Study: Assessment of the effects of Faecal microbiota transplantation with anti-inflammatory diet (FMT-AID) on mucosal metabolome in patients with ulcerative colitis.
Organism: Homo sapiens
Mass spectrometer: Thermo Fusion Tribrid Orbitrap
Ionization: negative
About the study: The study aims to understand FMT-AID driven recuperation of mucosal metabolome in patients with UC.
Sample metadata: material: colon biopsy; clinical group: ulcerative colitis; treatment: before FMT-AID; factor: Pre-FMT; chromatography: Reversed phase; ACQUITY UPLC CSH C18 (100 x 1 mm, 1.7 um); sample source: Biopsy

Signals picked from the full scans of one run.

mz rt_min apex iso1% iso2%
272.125 4.33 2.7e4 - -
267.096 4.33 2.5e4 - -
249.049 4.33 2.2e4 - -
316.152 4.33 2.1e4 - -
574.131 4.33 1.9e4 - -
446.142 4.33 1.8e4 - -
154.975 4.33 1.7e4 - -
151.026 4.33 1.3e4 - -
373.173 4.33 1.2e4 - -
187.061 4.33 1.1e4 - -
184.993 4.33 9.2e3 - -
478.058 4.33 7.2e3 - -
362.017 4.36 9.4e4 13 -
300.047 4.36 7.3e4 - -
351.056 4.36 6.4e4 - -
431.076 4.36 5.5e4 - -
263.997 4.36 5.3e4 - -
213.125 4.36 4.7e4 - -
197.058 4.36 4.7e4 - -
445.120 4.36 4.3e4 - -
300.182 4.36 3.7e4 - -
310.002 4.36 3.7e4 - -
238.913 4.36 3.3e4 - -
616.092 4.36 3.0e4 - -
542.061 4.36 3.0e4 32 -
138.987 4.36 2.9e4 - -
217.119 4.36 2.7e4 - -
147.045 4.36 2.7e4 - -
360.072 4.36 2.7e4 - -
246.994 4.36 2.6e4 - -
114.056 4.36 2.5e4 - -
220.007 4.36 2.5e4 - -
368.034 4.36 2.4e4 - -
337.044 4.36 2.3e4 - -
427.231 4.36 2.2e4 - -
270.146 4.36 2.1e4 - -
584.305 4.36 2.0e4 - -
547.141 4.36 2.0e4 - -
244.130 4.36 1.9e4 - -
341.183 4.36 1.9e4 - -
